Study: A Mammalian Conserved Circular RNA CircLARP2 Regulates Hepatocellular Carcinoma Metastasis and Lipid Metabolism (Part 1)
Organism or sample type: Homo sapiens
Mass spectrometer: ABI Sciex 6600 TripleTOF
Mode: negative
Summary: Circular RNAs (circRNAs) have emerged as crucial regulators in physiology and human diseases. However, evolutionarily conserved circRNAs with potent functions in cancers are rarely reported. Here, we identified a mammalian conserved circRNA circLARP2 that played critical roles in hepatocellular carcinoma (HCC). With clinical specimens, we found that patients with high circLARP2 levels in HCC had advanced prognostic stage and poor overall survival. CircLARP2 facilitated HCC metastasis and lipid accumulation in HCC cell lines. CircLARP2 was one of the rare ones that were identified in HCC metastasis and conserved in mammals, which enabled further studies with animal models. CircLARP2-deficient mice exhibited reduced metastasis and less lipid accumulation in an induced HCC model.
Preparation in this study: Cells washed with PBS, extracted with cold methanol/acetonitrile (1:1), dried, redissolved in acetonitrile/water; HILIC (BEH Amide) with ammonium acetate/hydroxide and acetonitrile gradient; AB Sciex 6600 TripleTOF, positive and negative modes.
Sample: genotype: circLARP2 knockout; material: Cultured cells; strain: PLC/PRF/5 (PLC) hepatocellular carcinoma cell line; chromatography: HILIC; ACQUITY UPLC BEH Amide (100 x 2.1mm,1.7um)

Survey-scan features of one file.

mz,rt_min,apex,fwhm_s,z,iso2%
908.781,21.20,1.3e5,18,-,-
398.989,21.20,1.2e5,17,-,-
731.837,21.20,1.1e5,20,-,-
468.899,21.21,8.9e5,20,-,-
332.924,21.21,7.4e5,23,-,-
782.835,21.21,5.5e5,15,-,-
850.823,21.21,4.6e5,13,-,-
264.936,21.21,4.0e5,34,-,-
605.892,21.21,2.6e5,17,-,-
866.797,21.21,2.5e5,14,-,-
356.942,21.21,2.1e5,24,-,-
714.929,21.21,2.0e5,10,-,-
688.843,21.21,2.0e5,22,-,-
782.918,21.21,2.0e5,11,-,-
620.853,21.21,1.5e5,15,-,-
918.893,21.21,1.1e5,9,-,-
628.893,21.21,1.1e5,8,-,-
466.977,21.21,1.1e5,9,-,-
732.821,21.21,1.1e5,18,-,-
1070.761,21.21,1.1e5,13,-,-
740.850,21.23,7.8e5,15,-,-
507.878,21.23,3.5e5,20,-,-
371.903,21.23,3.0e5,50,-,-
402.887,21.23,2.3e5,8,-,-
492.918,21.23,2.2e5,14,-,-
741.865,21.23,2.0e5,16,-,-
850.904,21.23,1.8e5,8,-,-
578.955,21.23,1.7e5,10,-,-
475.889,21.23,1.7e5,20,-,-
632.926,21.23,1.5e5,15,-,-
664.832,21.23,1.4e5,14,-,-
1002.774,21.23,1.3e5,15,1,-
331.002,21.23,1.3e5,24,-,-
404.884,21.23,1.2e5,9,-,-
757.838,21.23,1.1e5,21,-,-
536.886,21.25,1.1e6,18,-,-
604.874,21.25,9.7e5,17,-,-
672.862,21.25,8.6e5,14,-,-
400.911,21.25,8.1e5,21,1,9
860.852,21.25,8.0e5,13,1,-
714.848,21.25,6.6e5,15,1,30
928.840,21.25,5.4e5,12,1,-
439.890,21.25,4.7e5,22,-,-
944.815,21.25,3.4e5,12,1,-
575.865,21.25,3.0e5,16,-,-
643.854,21.25,2.8e5,17,-,-
424.930,21.25,2.3e5,18,-,-
847.816,21.25,2.2e5,13,1,-
784.834,21.25,2.1e5,14,-,-
1012.803,21.25,2.1e5,12,1,-
986.800,21.25,2.1e5,12,-,-
902.840,21.25,2.0e5,14,-,-
288.954,21.25,1.9e5,30,-,-
960.792,21.25,1.7e5,15,1,-
1080.791,21.25,1.6e5,12,-,-
387.116,21.25,1.5e5,13,-,-
700.914,21.25,1.4e5,14,-,-
719.863,21.25,1.4e5,12,-,-
690.884,21.25,1.3e5,13,-,-
659.828,21.25,1.3e5,9,-,-
768.903,21.25,1.2e5,14,-,-
263.014,21.25,1.2e5,16,-,-
970.828,21.25,1.2e5,14,-,-
679.852,21.25,1.2e5,18,-,-
611.864,21.25,1.2e5,18,-,-
1148.779,21.25,1.1e5,9,-,-
916.805,21.25,1.0e5,21,-,-
920.809,21.25,1.0e5,13,-,-
664.876,21.25,1.0e5,15,-,-
795.804,21.25,1.0e5,12,-,-
538.886,21.25,9.5e4,13,-,-
808.838,21.27,6.9e5,15,-,-
876.826,21.27,4.8e5,13,1,23
996.828,21.27,3.7e5,11,1,-
711.841,21.27,3.1e5,15,-,-
918.812,21.27,3.1e5,15,-,-
766.864,21.27,2.8e5,16,1,-
779.829,21.27,2.6e5,12,-,-
1064.816,21.27,2.0e5,12,-,-
892.806,21.27,2.0e5,14,1,-
852.822,21.27,1.7e5,14,-,-
934.788,21.27,1.6e5,18,1,60
990.810,21.27,1.6e5,15,1,-
1054.789,21.27,1.4e5,16,-,-
966.816,21.27,1.2e5,8,-,-
552.860,21.27,1.2e5,10,-,-
727.816,21.27,1.1e5,17,-,-
786.847,21.29,4.2e5,18,1,-
698.876,21.29,3.5e5,18,1,-
834.852,21.29,3.0e5,10,-,-
830.841,21.29,1.6e5,15,-,-
426.925,21.29,1.4e5,23,-,-
1132.803,21.29,1.2e5,8,-,-
914.802,21.29,1.2e5,13,-,-
236.931,21.29,9.9e4,113,-,-
630.889,21.30,3.6e5,20,-,-
922.823,21.30,2.3e5,16,-,-
756.829,21.30,2.2e5,19,-,-
824.818,21.30,2.1e5,18,1,-
809.851,21.30,1.9e5,14,-,-
494.914,21.30,1.8e5,25,-,-
898.828,21.30,1.5e5,9,-,-
498.918,21.30,1.4e5,30,-,-
490.902,21.30,1.3e5,17,-,-
621.864,21.30,1.2e5,22,-,-
976.770,21.30,1.2e5,18,-,-
1028.781,21.30,1.1e5,14,-,-
747.841,21.30,9.8e4,16,-,-
650.871,21.32,5.2e5,20,1,-
718.859,21.32,4.5e5,19,-,-
854.835,21.32,2.9e5,15,1,-
558.890,21.32,2.1e5,17,-,-
762.853,21.32,2.0e5,11,-,-
915.803,21.32,1.7e5,13,-,-
870.811,21.32,1.6e5,19,-,-
430.930,21.32,1.6e5,32,-,-
938.798,21.32,1.4e5,15,1,43
689.852,21.32,1.3e5,22,-,-
407.901,21.32,1.1e5,19,-,-
773.814,21.32,9.9e4,15,-,-
846.812,21.32,9.6e4,17,-,-
562.901,21.34,2.6e5,19,-,-
626.878,21.34,2.5e5,17,-,-
844.807,21.34,1.9e5,18,-,-
634.893,21.34,1.6e5,16,-,-
983.793,21.34,1.2e5,14,-,-
818.804,21.34,1.0e5,28,-,-
694.866,21.36,2.1e5,16,-,-
666.845,21.36,1.7e5,22,1,-
776.819,21.36,1.7e5,21,-,-
828.834,21.36,1.6e5,17,-,-
980.783,21.36,1.1e5,21,-,-
912.796,21.36,1.1e5,20,-,-
1058.798,21.36,1.1e5,14,-,-
752.822,21.36,1.0e5,14,-,-
582.883,21.37,6.9e5,23,1,-
760.846,21.37,1.9e5,18,1,-
640.844,21.37,1.8e5,29,-,-
896.822,21.37,1.6e5,15,-,-
339.913,21.37,1.4e5,30,-,-
702.881,21.37,1.1e5,18,-,-
778.823,21.37,1.0e5,18,-,-
514.896,21.39,6.9e5,31,-,-
598.857,21.39,2.5e5,20,-,-
530.869,21.39,1.9e5,23,-,-
734.834,21.39,1.9e5,17,-,-
708.832,21.39,1.8e5,25,-,-
802.823,21.39,1.7e5,20,-,-
710.838,21.39,1.6e5,16,-,-
642.849,21.39,1.1e5,20,-,-
1006.786,21.39,1.0e5,14,1,-
624.871,21.41,2.7e5,24,-,-
504.868,21.41,1.8e5,37,-,-
566.905,21.41,1.3e5,21,-,-
954.778,21.41,1.0e5,17,-,-
950.765,21.41,1.0e5,20,-,-
780.831,21.43,1.2e5,30,-,-
888.797,21.43,9.8e4,15,-,-
556.884,21.45,3.2e5,24,-,-
343.997,21.45,2.3e5,22,-,-
692.859,21.45,2.3e5,22,-,-
620.861,21.45,1.3e5,12,-,-
882.776,21.45,1.1e5,19,-,-
682.831,21.45,1.0e5,26,-,-
792.802,21.46,1.0e5,24,-,-
404.931,21.46,1.0e5,31,-,-
484.886,21.48,1.0e5,26,-,-
614.844,21.48,9.7e4,31,-,-
750.817,21.50,9.9e4,27,-,-
594.858,21.52,1.0e5,18,-,-
724.815,21.54,1.1e5,31,1,-
488.897,21.55,2.6e5,34,-,-
572.856,21.55,1.9e5,32,-,-
526.871,21.55,1.2e5,17,-,-
336.943,21.59,1.6e5,40,-,-
244.889,21.61,1.1e5,34,-,-
458.882,21.63,1.5e5,28,-,-
254.918,21.64,6.5e5,39,-,-
362.943,21.64,2.7e5,45,-,-
294.955,21.64,2.5e5,64,1,16
390.893,21.64,2.1e5,28,-,-
588.841,21.64,1.6e5,33,-,-
232.936,21.64,1.1e5,26,-,-
268.955,21.64,1.0e5,50,-,-
322.906,21.66,3.4e5,33,1,-
656.829,21.66,1.1e5,40,-,-
520.853,21.68,1.8e5,43,1,-
384.876,21.80,3.1e5,54,-,-
226.919,21.84,2.3e5,69,-,-
248.901,21.86,5.3e5,75,-,-
316.889,21.86,3.7e5,67,-,-
452.864,21.86,2.4e5,44,-,-
260.875,21.86,1.2e5,34,-,-
514.835,21.95,1.4e5,54,-,-
232.923,22.00,1.2e5,38,-,-
446.847,22.06,1.6e5,52,-,-
378.859,22.18,1.3e5,68,-,-
582.824,22.18,1.1e5,52,-,-
310.872,22.20,1.7e5,73,-,-
622.859,22.47,1.0e5,40,-,-
